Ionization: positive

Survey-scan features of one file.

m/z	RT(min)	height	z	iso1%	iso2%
536.832	4.08	2.8e4	-	-	-
546.165	4.08	2.7e4	-	-	-
531.159	4.08	2.5e4	-	-	-
645.375	4.08	2.4e4	-	-	-
560.840	4.08	2.3e4	-	-	-
636.790	4.09	7.6e4	-	-	-
657.405	4.09	6.8e4	-	-	-
636.993	4.09	6.1e4	-	-	-
544.664	4.09	6.0e4	-	-	-
642.392	4.09	5.9e4	-	-	-
535.330	4.09	4.3e4	-	-	-
649.978	4.09	3.8e4	-	-	-
806.737	4.09	3.8e4	-	-	-
540.504	4.09	3.5e4	-	-	-
642.590	4.09	3.5e4	-	-	-
637.193	4.09	3.4e4	-	-	-
541.661	4.09	3.0e4	-	-	-
645.997	4.09	2.8e4	-	-	-
650.177	4.09	2.7e4	-	-	-
645.598	4.09	7.5e4	-	-	-
653.200	4.09	6.7e4	1	48	-
645.798	4.09	6.5e4	-	-	-
662.406	4.09	6.4e4	-	-	-
653.601	4.09	5.9e4	-	-	-
542.671	4.09	5.6e4	-	-	-
817.000	4.09	5.5e4	-	-	-
546.520	4.09	5.3e4	-	-	-
642.192	4.09	5.3e4	-	-	-
541.000	4.09	5.2e4	-	-	-
666.213	4.09	4.8e4	-	-	-
560.676	4.09	4.6e4	-	-	-
553.171	4.09	4.4e4	2	65	-
651.395	4.09	4.2e4	-	-	-
810.998	4.09	3.8e4	2	111	-
817.740	4.09	3.6e4	-	-	-
547.842	4.09	3.5e4	-	-	-
538.163	4.09	3.5e4	-	-	-
658.583	4.09	3.3e4	-	-	-
660.785	4.09	2.7e4	-	-	-
658.982	4.09	2.6e4	-	-	-
811.250	4.09	2.5e4	-	-	-
820.489	4.09	2.3e4	-	-	-
540.666	4.09	2.3e4	-	-	-
661.616	4.10	7.5e4	-	-	-
662.205	4.10	7.2e4	-	-	-
654.404	4.10	6.7e4	-	-	-
654.604	4.10	5.9e4	-	-	-
552.169	4.10	5.2e4	2	53	-
650.997	4.10	4.9e4	-	-	-
675.016	4.10	4.7e4	-	-	-
548.167	4.10	4.6e4	2	87	-
553.850	4.10	4.5e4	2	102	-
547.012	4.10	4.4e4	-	-	-
545.669	4.10	4.3e4	-	-	-
568.179	4.10	4.3e4	-	-	-
651.197	4.10	4.1e4	-	-	-
538.331	4.10	3.7e4	-	-	-
667.588	4.10	3.5e4	-	-	-
667.387	4.10	3.1e4	-	-	-
568.014	4.10	3.1e4	-	-	-
545.503	4.10	2.9e4	-	-	-
549.165	4.10	2.9e4	-	-	-
828.993	4.10	2.8e4	-	-	-
827.254	4.10	7.5e4	2	123	-
669.818	4.10	6.5e4	-	-	-
679.420	4.10	6.2e4	-	-	-
671.009	4.10	6.0e4	-	-	-
663.208	4.10	5.2e4	-	-	-
671.210	4.10	4.7e4	-	-	-
562.515	4.10	4.4e4	-	-	-
660.007	4.10	4.0e4	-	-	-
670.810	4.10	3.9e4	-	-	-
833.013	4.10	3.4e4	-	-	-
582.854	4.10	3.1e4	-	-	-
839.754	4.10	2.9e4	-	-	-
667.790	4.10	2.8e4	-	-	-
663.007	4.10	2.2e4	-	-	-
679.227	4.11	7.4e4	-	-	-
566.678	4.11	7.3e4	-	-	-
561.188	4.11	7.3e4	3	143	-
568.532	4.11	6.1e4	-	-	-
679.816	4.11	5.5e4	-	-	-
557.346	4.11	5.3e4	-	-	-
560.180	4.11	4.6e4	3	74	-
679.617	4.11	4.6e4	-	-	-
569.852	4.11	4.5e4	3	122	-
683.824	4.11	4.3e4	-	-	-
668.808	4.11	3.9e4	-	-	-
676.397	4.11	3.3e4	-	-	-
563.673	4.11	3.3e4	-	-	-
566.844	4.11	3.1e4	-	-	-
574.181	4.12	6.4e4	2	45	-
859.035	4.12	6.4e4	1	65	71
573.521	4.12	6.2e4	-	-	-
576.364	4.12	6.1e4	-	-	-
687.427	4.12	6.1e4	-	-	-
567.683	4.12	6.0e4	-	-	-
575.185	4.12	5.5e4	-	-	-
678.626	4.12	5.5e4	-	-	-
560.345	4.12	5.2e4	-	-	-
688.425	4.12	5.0e4	-	-	-
570.355	4.12	4.7e4	3	113	-
672.013	4.12	4.7e4	-	-	-
265.163	4.12	4.6e4	-	-	-
672.214	4.12	4.2e4	-	-	-
680.017	4.12	4.1e4	-	-	-
692.629	4.12	4.1e4	-	-	-
668.608	4.12	4.1e4	-	-	-
575.680	4.12	3.6e4	-	-	-
686.418	4.12	3.5e4	-	-	-
855.523	4.12	3.4e4	-	-	-
571.176	4.12	3.1e4	-	-	-
685.202	4.12	2.9e4	-	-	-
309.191	4.12	2.9e4	-	-	-
693.804	4.12	2.4e4	-	-	-
871.530	4.12	7.2e4	2	62	-
579.365	4.12	7.2e4	-	-	-
688.030	4.12	6.7e4	-	-	-
581.185	4.12	6.3e4	3	64	-
696.235	4.12	5.1e4	-	-	-
265.166	4.12	5.0e4	-	-	-
584.528	4.12	4.9e4	-	-	-
221.138	4.12	4.9e4	-	-	-
697.426	4.12	4.7e4	-	-	-
680.820	4.12	4.5e4	-	-	-
243.152	4.12	4.5e4	-	-	-
688.620	4.12	4.1e4	-	-	-
581.685	4.12	3.9e4	-	-	-
597.364	4.12	3.9e4	3	107	-
677.411	4.12	3.8e4	-	-	-
177.112	4.12	3.8e4	-	-	-
681.017	4.12	3.8e4	-	-	-
688.821	4.12	3.7e4	-	-	-
567.517	4.12	3.6e4	-	-	-
697.626	4.12	3.6e4	-	-	-
576.538	4.12	3.5e4	-	-	-
597.528	4.12	3.3e4	-	-	-
686.217	4.12	3.0e4	-	-	-
589.860	4.12	2.8e4	3	162	-
695.406	4.12	2.7e4	-	-	-
582.523	4.12	2.7e4	-	-	-
494.303	4.12	2.4e4	-	-	-
705.240	4.13	7.2e4	-	-	-
584.027	4.13	7.2e4	3	89	-
588.688	4.13	6.5e4	-	-	-
696.837	4.13	6.3e4	-	-	-
882.537	4.13	6.3e4	2	63	-
870.039	4.13	6.2e4	1	55	72
881.047	4.13	5.7e4	2	169	-
590.537	4.13	5.5e4	-	-	-
582.188	4.13	5.2e4	2	102	-
582.357	4.13	4.9e4	3	109	-
705.640	4.13	4.8e4	-	-	-
689.822	4.13	4.7e4	-	-	-
710.237	4.13	4.3e4	-	-	-
575.021	4.13	3.6e4	-	-	-
706.229	4.13	3.5e4	-	-	-
705.039	4.13	3.3e4	-	-	-
585.687	4.13	3.0e4	-	-	-
199.125	4.13	2.8e4	-	-	-
899.548	4.13	2.3e4	-	-	-
709.247	4.13	7.4e4	-	-	-
597.197	4.13	7.3e4	2	57	-
595.532	4.13	6.8e4	2	73	-
714.047	4.13	6.2e4	-	-	-
589.695	4.13	5.4e4	2	83	-
592.365	4.13	4.5e4	3	116	-
591.865	4.13	4.1e4	3	117	-
713.845	4.13	3.7e4	-	-	-
595.847	4.13	3.3e4	-	-	-
601.383	4.14	6.9e4	-	-	-
718.051	4.14	6.7e4	-	-	-
714.245	4.14	6.1e4	-	-	-
893.543	4.14	5.7e4	2	59	-
597.875	4.14	5.7e4	2	116	-
603.199	4.14	5.5e4	3	73	-
714.444	4.14	5.4e4	-	-	-
892.051	4.14	5.4e4	2	164	-
903.059	4.14	5.1e4	2	177	-
603.366	4.14	4.3e4	3	83	-
599.869	4.14	4.0e4	3	73	-
604.538	4.14	4.0e4	-	-	-
719.043	4.14	3.3e4	-	-	-
593.193	4.14	3.2e4	-	-	-
133.085	4.14	3.2e4	-	-	-
698.630	4.14	2.8e4	-	-	-
606.042	4.14	7.3e4	3	108	-
727.648	4.14	6.5e4	-	-	-
904.552	4.14	5.8e4	-	-	-
726.857	4.14	5.5e4	-	-	-
722.849	4.14	5.4e4	-	-	-
723.051	4.14	5.3e4	-	-	-
915.556	4.14	5.2e4	-	-	-
723.447	4.14	5.2e4	-	-	-
731.653	4.14	5.0e4	-	-	-
612.205	4.14	4.8e4	3	102	-
597.036	4.14	3.9e4	-	-	-
732.061	4.14	3.8e4	-	-	-
915.311	4.14	3.8e4	2	120	-
723.252	4.14	3.7e4	-	-	-
